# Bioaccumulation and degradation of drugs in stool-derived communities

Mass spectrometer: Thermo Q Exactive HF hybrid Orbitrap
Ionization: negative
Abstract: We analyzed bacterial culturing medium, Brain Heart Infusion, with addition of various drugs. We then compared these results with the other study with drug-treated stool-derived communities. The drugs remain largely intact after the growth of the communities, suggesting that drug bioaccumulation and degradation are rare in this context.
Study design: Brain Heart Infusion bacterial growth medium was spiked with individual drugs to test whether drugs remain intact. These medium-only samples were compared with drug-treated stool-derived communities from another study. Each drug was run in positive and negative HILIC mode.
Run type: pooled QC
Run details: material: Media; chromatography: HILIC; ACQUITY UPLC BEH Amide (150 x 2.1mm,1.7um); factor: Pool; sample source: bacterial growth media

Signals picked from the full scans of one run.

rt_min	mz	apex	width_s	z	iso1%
1.98	296.100	1.5e5	3	-	-
1.98	123.056	1.4e5	4	-	-
1.98	393.098	1.4e5	4	-	-
1.98	278.981	1.2e5	6	-	-
1.98	554.272	1.2e5	3	-	-
1.99	241.083	8.9e5	4	1	12
1.99	456.233	3.1e5	3	1	19
1.99	198.077	2.3e5	3	-	-
1.99	439.293	2.1e5	5	1	28
1.99	312.132	2.0e5	2	-	-
1.99	378.217	2.0e5	3	-	-
1.99	325.152	2.0e5	2	-	-
1.99	189.040	1.6e5	5	-	-
1.99	275.071	1.4e5	5	-	-
1.99	405.236	1.4e5	4	-	-
2.00	184.072	5.9e5	4	1	10
2.00	285.113	4.8e5	2	-	-
2.00	368.194	3.4e5	2	1	21
2.00	363.129	3.2e5	2	-	-
2.00	275.045	2.5e5	3	-	-
2.00	404.171	2.4e5	3	-	-
2.00	271.145	2.0e5	2	-	-
2.00	250.133	1.7e5	3	-	-
2.00	287.110	1.7e5	2	-	-
2.00	349.061	1.6e5	3	-	-
2.00	62.284	1.5e5	3	-	-
2.00	169.098	1.5e5	3	-	-
2.00	62.283	1.4e5	2	-	-
2.00	98.035	1.3e5	2	-	-
2.01	94.980	1.2e6	3	-	-
2.01	217.030	6.8e5	7	-	-
2.01	298.130	3.9e5	3	1	14
2.01	294.053	3.7e5	7	-	-
2.01	414.200	3.0e5	2	-	-
2.01	493.315	2.3e5	3	1	39
2.01	530.239	2.2e5	3	1	35
2.01	464.182	1.5e5	2	-	-
2.01	431.192	1.5e5	4	-	-
2.01	594.188	1.4e5	2	-	-
2.01	248.023	1.3e5	6	-	-
